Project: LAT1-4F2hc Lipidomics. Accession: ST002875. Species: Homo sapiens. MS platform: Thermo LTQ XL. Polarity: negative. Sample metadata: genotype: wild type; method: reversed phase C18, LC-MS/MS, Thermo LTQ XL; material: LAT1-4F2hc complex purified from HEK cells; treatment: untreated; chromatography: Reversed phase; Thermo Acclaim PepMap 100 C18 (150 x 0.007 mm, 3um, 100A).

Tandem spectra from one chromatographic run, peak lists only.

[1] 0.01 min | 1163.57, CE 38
strong (>30%): 1001.48 984.50 983.52
medium (5-30%): 1002.53 839.49 822.45 821.50
weak (<5%): 1132.36 840.60 803.53

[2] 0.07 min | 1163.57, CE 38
strong (>30%): 1001.53 984.61 983.48 821.54
medium (5-30%): 1002.51 839.53 822.56 803.45
weak (<5%): 1148.29 1132.81 840.63

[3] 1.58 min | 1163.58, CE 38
strong (>30%): 1001.50 984.63 983.55
medium (5-30%): 1002.59 839.46 822.46 821.46
weak (<5%): 1144.76 1143.97 1140.89 1131.86 1116.58 1111.56 1059.72 909.55 840.49 803.54

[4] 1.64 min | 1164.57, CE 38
strong (>30%): 1001.47 984.49 983.52
medium (5-30%): 1003.55 1002.52 985.36 839.53 821.49
weak (<5%): 1147.28 1146.56 1145.31 1128.72 840.63 823.50 822.59 803.45 768.26

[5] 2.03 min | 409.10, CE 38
strong (>30%): 288.12
medium (5-30%): 289.15 212.07
weak (<5%): 409.16 213.11 211.07

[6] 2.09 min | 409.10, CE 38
strong (>30%): 288.11
medium (5-30%): 289.14 212.09
weak (<5%): 409.14 213.10 211.18

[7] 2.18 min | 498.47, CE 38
strong (>30%): 498.13 481.19 480.08 479.09 470.21 455.19 454.18 451.96 430.72 385.10
medium (5-30%): 478.01 471.03 468.41 465.96 463.23 462.12 459.12 452.93 443.18 441.37 439.19 438.23 436.34 426.90 425.09 410.31 396.24 385.93 383.05 379.19 378.11 369.67 357.30 353.10 314.98 242.16

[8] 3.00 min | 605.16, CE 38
strong (>30%): 485.25 484.23 483.22
medium (5-30%): 605.34 588.24 587.23 536.84 512.14 511.16 486.29 467.50 410.28 409.18 391.22 213.21
weak (<5%): 586.26 585.05 562.23 558.99 537.93 468.40 466.80 288.23 287.07

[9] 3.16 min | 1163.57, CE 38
strong (>30%): 1001.52 984.59 983.49
medium (5-30%): 1002.54 840.60 839.47 822.48 821.43 803.51
weak (<5%): 1094.62 909.60

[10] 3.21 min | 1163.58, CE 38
strong (>30%): 1001.51 984.58 983.52
medium (5-30%): 1002.52 840.50 839.48 822.61 821.45 803.38
weak (<5%): 1146.06 1145.23 1094.41 804.45 677.38

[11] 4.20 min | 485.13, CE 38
strong (>30%): 485.19 409.19 289.27 212.09
medium (5-30%): 483.24 467.01 465.10 441.29 439.10 416.88 410.19 408.17 407.10 391.16 365.25 364.40 363.17 290.15 288.30 287.13 213.13 211.10 183.16
weak (<5%): 468.11 457.71 456.88 445.11 405.10 392.00 366.20 210.30 196.27 195.54 184.02 167.13

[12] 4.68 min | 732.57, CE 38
strong (>30%): 664.65
medium (5-30%): 718.10 715.27 714.37 713.07 712.19 704.94 704.29 696.40 694.44 692.90 689.13 687.06 686.38 681.21 676.27 663.60 644.49 627.96 607.03 596.82 569.51 529.19

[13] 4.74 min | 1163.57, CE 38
strong (>30%): 1001.55 983.49
medium (5-30%): 1116.58 1095.88 1094.19 1002.54 984.64 840.56 839.62 821.35
weak (<5%): 1145.42 1140.19 1129.61 1128.74 1095.26 1079.01 1029.66 1000.92 999.21 958.99 946.05 931.86 919.75 909.61 822.52 804.42 803.44 677.61 421.22

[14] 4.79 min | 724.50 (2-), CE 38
strong (>30%): 681.32 656.94 655.83
medium (5-30%): 1314.84 957.25 822.79 715.46 706.04 705.32 704.14 701.05 688.26 685.11 680.35 678.74 677.84 649.94 639.95 588.89

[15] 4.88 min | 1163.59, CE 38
strong (>30%): 1001.53 984.50 983.46
medium (5-30%): 1116.77 1095.39 1026.82 1002.45 840.54 839.48 822.61 821.36 803.59
weak (<5%): 1144.49 1139.17 1118.78 1094.43 1087.86 1058.59 1047.50 1027.58 1014.17 953.42 935.79 909.81 659.36 407.21

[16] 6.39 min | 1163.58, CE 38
strong (>30%): 1002.50 1001.51 984.65 983.56
medium (5-30%): 1119.12 1095.72 982.94 839.71 822.67 821.38 803.58
weak (<5%): 1145.70 1127.36 1126.32 1116.59 1037.63 910.45 840.70 839.07 817.96 804.24

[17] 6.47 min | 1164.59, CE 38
strong (>30%): 1002.48 1001.50 984.56 983.57
medium (5-30%): 1145.88 1096.37 985.57 982.84 840.54 839.48 822.72 822.08 821.40
weak (<5%): 1144.94 1143.14 1106.53 1095.09 1060.28 1003.31 823.70 803.52

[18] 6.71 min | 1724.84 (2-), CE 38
strong (>30%): 1710.36 1709.58 1708.40 1707.70 1692.68 1691.74 1676.64 1132.54
medium (5-30%): 1703.43 1701.17 1698.86 1693.56 1688.03 1686.32 1685.60 1683.40 1682.31 1677.47 1670.83 1669.82 1655.17 1134.71 1133.56 1088.52
weak (<5%): 1706.88 1704.65 1702.27 1699.68 1690.22 1672.21 1667.57 1654.05 1632.38 1376.73 1337.56 1307.83

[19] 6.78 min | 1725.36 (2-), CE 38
strong (>30%): 1710.55 1709.68 1708.74 1707.81 1693.40 1692.55 1691.67 1133.56 1132.52
medium (5-30%): 1703.99 1703.28 1701.29 1700.12 1699.17 1698.37 1694.97 1690.77 1688.23 1686.29 1684.31 1683.30 1677.45 1676.53 1670.06 1655.01 1337.67 1134.61 1088.43
weak (<5%): 1702.60 1685.29 1682.32 1678.18 1670.98 1669.04 1667.42 1089.48

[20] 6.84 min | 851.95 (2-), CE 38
strong (>30%): 843.22 842.45 837.20 836.44 827.77
medium (5-30%): 904.60 834.58 833.84 831.07 830.46 828.61 822.30 821.53 819.61 816.30 815.45 812.75 780.44
weak (<5%): 1020.64 921.66 905.61 838.03 832.93 831.75 818.85 807.31 787.82 782.50 781.50 774.13 773.44 764.27 763.25 762.44 664.62 649.63

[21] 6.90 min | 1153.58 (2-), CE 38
strong (>30%): 1144.71 1138.92 1135.86 1129.86 1122.86 1100.89
medium (5-30%): 1131.62 1124.00 1121.08 1113.94 1107.92 1091.84 1085.81 1079.06 1066.88 1057.72 1002.25 993.33 873.64
weak (<5%): 1466.75 1136.71 1133.13 1132.35 1126.90 1120.47 1114.86 1109.06 1075.61 1063.90 1061.11 1044.60 1009.49

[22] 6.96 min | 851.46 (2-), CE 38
strong (>30%): 842.73 841.53 837.13 836.47 828.15 827.55
medium (5-30%): 905.68 904.56 843.60 833.80 832.61 831.17 830.54 822.08 819.40 815.68 787.26 780.46 773.67 664.62
weak (<5%): 1020.62 921.57 834.69 821.29 818.51 813.26 812.57 810.44 806.77 781.49 763.51 762.50 753.84 649.65 634.46 435.32

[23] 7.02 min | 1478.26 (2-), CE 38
strong (>30%): 1460.29 1455.16 1454.06 1446.43
medium (5-30%): 1905.20 1904.27 1671.97 1468.96 1468.27 1463.38 1462.48 1459.32 1456.07 1453.23 1447.40 1445.53 1438.40 1437.39 1415.23 1174.37 1134.85 1033.57 1032.54 1016.14 1015.32 1002.57 1000.27 952.62 906.58 905.46 587.44
weak (<5%): 1984.08 1672.97 1450.84 1362.69 1361.81

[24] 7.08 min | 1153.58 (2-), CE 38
strong (>30%): 1144.64 1135.90 1129.96 1123.20 1100.88
medium (5-30%): 1145.37 1139.37 1138.60 1136.72 1132.35 1130.73 1123.82 1122.59 1120.93 1114.79 1108.79 1107.95 1101.65 1092.34 1086.28 1078.88 1067.31 1057.81 1002.49 873.75
weak (<5%): 1131.60 1127.02 1124.68 1121.73 1113.88 1091.55 1085.51 1079.62 1066.56 993.81 993.04

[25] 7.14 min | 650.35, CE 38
strong (>30%): 606.37
medium (5-30%): 633.41 620.42 607.37 576.36 504.37
weak (<5%): 632.45 577.43

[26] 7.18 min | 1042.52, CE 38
strong (>30%): 1024.53 999.51 998.51 980.48 941.50 794.46
medium (5-30%): 1025.50 1013.59 981.54 942.52 923.35 812.48 795.47 766.44 751.48 685.43 684.43 683.42 667.45 424.28
weak (<5%): 1023.66 1019.63 995.65 969.54 924.38 852.61 851.39 813.57 752.42 750.62 681.34 668.39 607.43 507.40 425.33 388.30

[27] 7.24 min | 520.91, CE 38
strong (>30%): 452.70 384.82
medium (5-30%): 384.21 316.88 248.96

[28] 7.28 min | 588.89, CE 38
strong (>30%): 520.68 452.70
medium (5-30%): 553.44 531.32 520.04 384.98 317.00
weak (<5%): 574.02 462.65 384.33 316.36 248.88

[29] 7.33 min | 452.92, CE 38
strong (>30%): 384.67 336.70 326.78 316.81
medium (5-30%): 334.75 324.69 268.91 266.81 248.99
weak (<5%): 394.98 332.74 278.86 210.87

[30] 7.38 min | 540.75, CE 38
strong (>30%): 472.64
medium (5-30%): 414.66 412.71 404.76 278.87
weak (<5%): 336.87 288.77 276.78 268.84

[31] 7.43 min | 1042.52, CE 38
strong (>30%): 1024.36 1023.40 999.59 998.52 980.53 974.22 941.46 794.41 424.34
medium (5-30%): 1025.49 1022.58 1013.60 1012.67 1008.36 1007.39 1006.55 1005.78 1004.85 981.52 979.91 976.33 973.27 962.40 942.47 924.37 923.36 851.64 812.46 795.48 766.49 751.48 685.47 684.50 683.66 667.45 388.29

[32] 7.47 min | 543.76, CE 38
strong (>30%): 534.33 525.35 523.06 508.30 507.34 506.25 503.09 499.34 485.56 484.41
medium (5-30%): 535.35 526.29 524.36 503.99 501.53 500.55 479.17 475.92 459.30 456.04 440.27 438.09 428.32 386.92 384.45 376.29 347.07 311.46

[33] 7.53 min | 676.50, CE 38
strong (>30%): 562.57 560.56
medium (5-30%): 558.55
weak (<5%): 649.65 620.26

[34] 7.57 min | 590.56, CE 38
strong (>30%): 554.34 553.29 532.35 522.79
medium (5-30%): 574.75 572.51 571.06 555.44 547.13 533.31 531.30 522.06 472.73 464.95 464.29 454.87 386.87 270.89
weak (<5%): 560.89 560.14 559.10 552.14 520.50 475.13 474.20 462.89 461.24 328.89 269.09 266.73

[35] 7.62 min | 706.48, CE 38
strong (>30%): 688.57 671.23 670.25 668.28 591.11 389.19
medium (5-30%): 698.59 695.71 689.49 687.28 686.19 680.44 676.27 669.33 667.00 662.42 647.40 646.51 627.03 625.52 622.94 606.51 605.70 590.16 589.38 588.57 586.45 578.70 570.63 569.18 559.46 557.51 508.34 502.44 432.27 268.88

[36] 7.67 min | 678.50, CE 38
strong (>30%): 562.56 560.59
medium (5-30%): 558.65

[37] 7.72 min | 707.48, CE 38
strong (>30%): 698.55 672.02 671.14 669.16 650.51 628.50 589.00
medium (5-30%): 699.27 690.53 689.50 686.63 684.88 680.60 677.50 673.69 670.13 664.37 663.04 657.67 649.79 630.80 627.54 610.68 603.13 601.43 592.47 591.33 590.30 570.75 543.85 508.04 504.77 470.20 466.07 389.31 298.30

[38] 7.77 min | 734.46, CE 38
strong (>30%): 620.50 618.51 562.57 560.65
medium (5-30%): 678.46 676.44 616.57 558.66 504.68 502.59 500.66
weak (<5%): 699.99 677.79

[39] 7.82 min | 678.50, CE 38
strong (>30%): 562.70 560.64
medium (5-30%): 562.09 558.60
weak (<5%): 620.60

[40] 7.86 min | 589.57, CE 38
strong (>30%): 553.34 531.34
medium (5-30%): 554.34 551.33 532.37 504.60 472.01
weak (<5%): 574.40 567.89 529.70 520.66 510.45 445.05 277.26 276.18 268.78
